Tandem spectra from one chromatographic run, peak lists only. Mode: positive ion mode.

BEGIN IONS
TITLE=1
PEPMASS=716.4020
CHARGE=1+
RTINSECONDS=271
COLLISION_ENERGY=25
119.086 100
268.935 22
305.366 24
349.138 22
474.971 27
END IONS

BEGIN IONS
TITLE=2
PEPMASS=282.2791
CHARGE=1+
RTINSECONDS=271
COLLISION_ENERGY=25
135.117 21
183.806 20
214.007 30
282.278 100
END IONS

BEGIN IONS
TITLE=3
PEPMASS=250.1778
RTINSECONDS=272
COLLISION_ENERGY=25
103.135 9
111.029 9
145.060 10
187.898 10
200.903 10
241.987 11
250.178 100
END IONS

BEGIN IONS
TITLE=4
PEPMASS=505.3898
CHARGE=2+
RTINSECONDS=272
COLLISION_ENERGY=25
84.284 44
89.060 69
97.479 100
97.485 56
108.624 40
166.300 48
233.542 44
832.570 55
END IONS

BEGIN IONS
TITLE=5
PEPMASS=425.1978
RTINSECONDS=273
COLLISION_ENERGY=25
88.113 100
90.977 66
102.128 44
199.206 32
220.935 73
309.966 30
320.340 34
END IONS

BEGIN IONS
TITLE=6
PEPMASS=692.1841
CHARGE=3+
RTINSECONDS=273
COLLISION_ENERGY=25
97.482 100
106.799 48
115.076 52
117.092 92
156.262 44
156.403 49
167.016 47
175.133 56
194.477 50
1018.793 54
END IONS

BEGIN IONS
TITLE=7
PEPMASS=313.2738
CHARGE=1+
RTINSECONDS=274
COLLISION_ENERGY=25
89.937 90
127.058 80
240.093 75
244.871 89
313.273 100
END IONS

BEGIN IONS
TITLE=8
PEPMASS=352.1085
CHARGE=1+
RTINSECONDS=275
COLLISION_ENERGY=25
102.128 100
148.114 6
156.095 6
178.860 6
342.727 7
END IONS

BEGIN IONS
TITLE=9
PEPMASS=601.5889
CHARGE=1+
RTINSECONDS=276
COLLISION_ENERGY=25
131.964 11
256.263 100
284.295 61
359.870 13
END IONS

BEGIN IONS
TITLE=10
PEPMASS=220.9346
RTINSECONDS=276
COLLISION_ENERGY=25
90.977 100
122.003 10
195.839 9
END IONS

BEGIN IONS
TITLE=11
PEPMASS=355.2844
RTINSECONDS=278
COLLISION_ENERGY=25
87.074 24
154.832 24
171.878 26
176.134 23
323.268 21
355.282 100
END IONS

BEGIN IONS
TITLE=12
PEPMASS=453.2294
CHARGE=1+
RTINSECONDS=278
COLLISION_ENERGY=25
102.128 100
265.756 4
309.006 3
END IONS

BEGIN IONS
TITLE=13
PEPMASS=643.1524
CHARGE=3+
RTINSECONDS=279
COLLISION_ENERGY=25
87.045 35
97.478 26
97.485 57
99.081 24
101.097 20
108.086 56
115.076 64
117.091 100
137.107 18
157.122 28
166.128 34
175.133 50
233.175 41
291.218 15
425.311 16
451.934 16
472.862 15
1090.604 15
END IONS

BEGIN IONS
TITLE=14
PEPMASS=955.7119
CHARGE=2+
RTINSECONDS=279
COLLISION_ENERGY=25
87.045 28
97.484 20
99.081 25
101.097 25
108.086 18
115.076 41
117.091 100
118.095 10
157.122 28
175.133 55
175.778 9
233.175 30
564.480 10
618.247 10
836.942 9
919.781 9
1139.320 9
1145.941 10
END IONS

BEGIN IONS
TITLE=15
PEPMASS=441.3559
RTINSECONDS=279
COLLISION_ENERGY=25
151.096 4
178.154 3
248.169 3
322.065 3
401.043 4
441.355 100
END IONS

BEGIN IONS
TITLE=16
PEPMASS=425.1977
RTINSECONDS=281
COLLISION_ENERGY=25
85.977 39
88.113 100
90.977 65
171.214 42
178.065 41
220.935 60
338.698 45
END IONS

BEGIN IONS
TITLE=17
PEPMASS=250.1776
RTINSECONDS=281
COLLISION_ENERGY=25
250.144 10
250.152 11
250.178 100
250.217 25
END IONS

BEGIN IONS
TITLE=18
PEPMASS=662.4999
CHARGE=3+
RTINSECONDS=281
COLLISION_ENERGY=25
97.482 100
112.763 38
117.091 73
135.305 37
137.789 42
163.209 42
179.009 39
196.326 38
354.272 37
471.652 36
495.261 56
551.326 47
1095.970 53
1168.226 48
1456.426 44
1576.037 47
1707.038 51
1985.719 56
END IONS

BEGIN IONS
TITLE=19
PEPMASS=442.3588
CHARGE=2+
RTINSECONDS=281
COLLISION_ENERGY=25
90.977 5
97.480 4
97.486 4
119.213 4
207.879 4
442.359 100
458.900 4
580.585 17
END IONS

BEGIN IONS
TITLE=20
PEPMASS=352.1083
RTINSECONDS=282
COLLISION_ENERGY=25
79.838 4
97.484 6
102.128 100
212.404 4
END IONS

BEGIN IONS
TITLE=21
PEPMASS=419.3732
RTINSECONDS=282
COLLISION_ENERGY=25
75.045 100
75.754 39
84.188 42
85.340 59
97.482 66
126.486 47
149.081 52
168.758 43
373.143 53
END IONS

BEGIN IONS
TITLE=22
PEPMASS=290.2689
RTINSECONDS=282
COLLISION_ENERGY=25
90.977 6
242.248 15
290.268 100
END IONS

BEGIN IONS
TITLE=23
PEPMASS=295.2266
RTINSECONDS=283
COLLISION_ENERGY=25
164.921 49
190.784 36
266.893 100
295.226 81
END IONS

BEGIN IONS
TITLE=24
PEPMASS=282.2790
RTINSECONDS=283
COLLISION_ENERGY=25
90.977 20
153.030 18
168.800 19
214.007 38
265.250 19
282.278 100
END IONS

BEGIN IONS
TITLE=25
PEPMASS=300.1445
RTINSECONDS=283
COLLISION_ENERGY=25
173.202 7
205.985 6
246.113 6
250.915 8
300.145 100
END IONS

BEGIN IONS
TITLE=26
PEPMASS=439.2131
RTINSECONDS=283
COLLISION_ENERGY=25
88.112 56
88.121 10
102.128 100
173.984 9
END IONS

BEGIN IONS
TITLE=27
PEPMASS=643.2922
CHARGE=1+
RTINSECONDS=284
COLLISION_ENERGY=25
375.171 1
643.293 100
END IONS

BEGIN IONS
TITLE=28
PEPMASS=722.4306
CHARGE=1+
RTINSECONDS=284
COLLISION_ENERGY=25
102.128 100
END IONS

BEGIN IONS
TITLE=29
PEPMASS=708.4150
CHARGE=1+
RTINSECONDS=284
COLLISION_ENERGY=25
88.113 100
END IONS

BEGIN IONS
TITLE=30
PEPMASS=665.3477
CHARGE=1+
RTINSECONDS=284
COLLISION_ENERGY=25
129.115 24
178.816 32
216.091 27
497.271 32
621.308 100
622.310 81
623.604 30
END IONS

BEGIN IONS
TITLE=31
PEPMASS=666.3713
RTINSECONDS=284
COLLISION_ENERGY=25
223.051 5
271.206 5
279.114 8
335.177 8
433.154 7
453.123 8
509.185 25
565.248 11
621.311 100
END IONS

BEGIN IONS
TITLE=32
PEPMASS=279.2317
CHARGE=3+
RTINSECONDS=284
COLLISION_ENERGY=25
80.949 79
90.761 12
97.481 15
107.086 16
121.102 15
133.101 11
135.117 14
141.127 13
141.646 12
149.024 11
197.735 10
243.211 15
247.996 11
254.568 10
261.221 26
279.232 100
344.239 12
580.635 26
END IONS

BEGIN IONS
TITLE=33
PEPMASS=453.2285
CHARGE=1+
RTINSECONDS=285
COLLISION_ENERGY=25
99.922 5
102.128 100
223.052 40
241.062 8
316.870 8
397.061 17
END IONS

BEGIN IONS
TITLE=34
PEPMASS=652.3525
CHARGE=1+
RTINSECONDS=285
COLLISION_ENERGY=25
223.052 6
271.205 6
279.115 9
335.177 9
433.154 8
453.123 9
509.186 32
565.248 12
621.311 100
END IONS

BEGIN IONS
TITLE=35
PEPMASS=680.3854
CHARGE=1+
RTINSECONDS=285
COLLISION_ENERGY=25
223.053 5
279.114 7
311.032 3
335.178 5
405.953 3
453.124 4
509.182 22
542.344 3
565.245 8
621.311 100
628.371 3
680.381 4
END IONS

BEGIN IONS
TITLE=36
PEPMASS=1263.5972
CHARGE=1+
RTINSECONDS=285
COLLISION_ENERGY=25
643.293 100
684.319 5
END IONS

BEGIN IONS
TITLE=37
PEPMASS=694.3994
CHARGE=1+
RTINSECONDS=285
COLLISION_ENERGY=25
204.835 21
266.832 22
278.705 22
509.186 33
518.897 25
577.439 27
580.887 27
621.309 100
END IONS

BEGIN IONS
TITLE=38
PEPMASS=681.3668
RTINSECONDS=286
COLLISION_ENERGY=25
147.014 6
207.915 8
228.018 7
455.770 8
509.187 9
510.188 14
613.787 7
621.317 9
622.314 100
634.708 7
END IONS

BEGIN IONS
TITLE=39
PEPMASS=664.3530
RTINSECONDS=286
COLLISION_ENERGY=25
218.902 9
453.124 11
496.268 19
499.893 11
509.184 35
552.331 16
565.246 14
621.312 100
END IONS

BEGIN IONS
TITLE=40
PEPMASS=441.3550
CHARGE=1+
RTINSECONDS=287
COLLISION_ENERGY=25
97.482 1
336.955 1
441.355 100
END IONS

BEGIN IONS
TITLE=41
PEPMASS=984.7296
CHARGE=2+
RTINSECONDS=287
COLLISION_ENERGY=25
87.044 38
91.807 14
97.482 25
99.081 28
101.097 23
115.076 46
117.092 100
125.858 14
157.122 39
159.945 16
175.132 70
218.678 15
233.175 20
291.217 15
576.341 16
612.132 17
794.390 16
1042.364 18
END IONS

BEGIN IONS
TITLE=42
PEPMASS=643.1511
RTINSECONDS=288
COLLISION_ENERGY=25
160.820 100
END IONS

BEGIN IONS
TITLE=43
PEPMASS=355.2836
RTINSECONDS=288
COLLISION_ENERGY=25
95.914 45
130.906 48
213.997 47
355.283 100
END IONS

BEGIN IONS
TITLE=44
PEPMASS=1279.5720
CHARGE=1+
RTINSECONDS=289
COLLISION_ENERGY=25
83.963 8
116.977 8
120.022 7
133.014 7
149.930 8
436.691 8
544.554 7
559.005 9
643.290 19
659.267 100
END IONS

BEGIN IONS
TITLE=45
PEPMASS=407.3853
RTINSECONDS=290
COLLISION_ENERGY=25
89.060 2
190.202 2
361.328 4
407.386 100
END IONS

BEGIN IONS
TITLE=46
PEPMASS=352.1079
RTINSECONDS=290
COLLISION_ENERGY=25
77.045 8
84.897 8
102.128 100
115.045 9
167.998 9
195.024 9
280.801 8
291.791 8
END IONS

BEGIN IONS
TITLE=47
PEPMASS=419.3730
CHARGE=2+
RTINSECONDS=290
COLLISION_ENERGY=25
88.282 43
97.483 100
98.861 44
127.600 43
170.082 42
204.455 45
238.136 50
279.852 48
END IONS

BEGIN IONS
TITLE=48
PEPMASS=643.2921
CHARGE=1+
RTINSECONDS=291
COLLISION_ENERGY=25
160.827 1
643.293 100
END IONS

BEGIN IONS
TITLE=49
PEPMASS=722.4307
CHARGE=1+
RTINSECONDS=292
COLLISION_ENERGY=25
102.128 100
END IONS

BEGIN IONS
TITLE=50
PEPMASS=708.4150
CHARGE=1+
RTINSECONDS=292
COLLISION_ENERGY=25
88.113 100
END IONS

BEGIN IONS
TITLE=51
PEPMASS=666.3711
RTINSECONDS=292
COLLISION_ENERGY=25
215.143 5
223.052 3
271.205 7
279.115 8
335.177 6
433.154 5
453.121 6
509.186 26
565.251 10
621.311 100
END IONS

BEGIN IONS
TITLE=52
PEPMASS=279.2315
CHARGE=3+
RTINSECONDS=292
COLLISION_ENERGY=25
80.949 100
95.086 16
97.482 11
103.874 9
109.101 11
121.101 20
123.116 14
145.102 14
149.024 15
149.095 10
155.143 10
243.212 16
261.220 17
279.230 79
335.012 9
352.638 9
580.640 11
580.715 10
END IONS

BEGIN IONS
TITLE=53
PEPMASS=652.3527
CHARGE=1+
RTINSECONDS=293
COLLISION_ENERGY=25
223.052 7
271.205 6
279.115 9
335.177 10
433.154 5
453.122 8
509.185 32
565.246 16
621.209 5
621.311 100
END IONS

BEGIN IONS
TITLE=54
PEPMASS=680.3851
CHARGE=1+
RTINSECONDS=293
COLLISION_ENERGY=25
94.880 15
118.913 14
275.131 12
279.115 21
367.241 16
509.185 16
621.308 100
END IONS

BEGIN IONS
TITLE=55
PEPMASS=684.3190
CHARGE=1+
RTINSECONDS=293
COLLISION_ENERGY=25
111.077 4
140.142 4
643.292 100
684.318 5
END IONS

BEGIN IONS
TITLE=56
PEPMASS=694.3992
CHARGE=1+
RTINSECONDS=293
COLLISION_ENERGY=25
78.950 77
172.891 63
229.941 78
247.888 75
621.310 100
END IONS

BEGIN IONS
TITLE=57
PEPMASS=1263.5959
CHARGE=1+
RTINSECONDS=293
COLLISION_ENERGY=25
97.479 4
97.484 4
166.462 4
481.718 3
643.293 100
770.535 5
END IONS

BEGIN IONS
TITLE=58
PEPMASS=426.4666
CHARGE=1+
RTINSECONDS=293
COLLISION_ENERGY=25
133.835 3
156.052 3
199.036 2
288.854 3
426.467 100
END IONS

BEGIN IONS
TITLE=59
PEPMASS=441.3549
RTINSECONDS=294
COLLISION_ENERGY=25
77.063 9
82.973 9
149.074 9
151.806 10
441.356 100
END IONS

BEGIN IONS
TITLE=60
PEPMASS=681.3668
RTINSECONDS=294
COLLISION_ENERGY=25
79.620 48
81.108 50
97.350 46
97.484 71
116.178 43
135.703 49
157.321 48
179.397 60
205.389 50
208.742 52
414.581 54
579.602 54
622.310 100
END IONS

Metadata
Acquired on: Thermo Q Exactive Orbitrap
Run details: run type: pooled QC; method: positive ion mode; chromatography: Reversed phase; ACQUITY UPLC CSH C18 (150 x 2.1mm,1.7um); material: Renal cancer cells (RCC4)
Project: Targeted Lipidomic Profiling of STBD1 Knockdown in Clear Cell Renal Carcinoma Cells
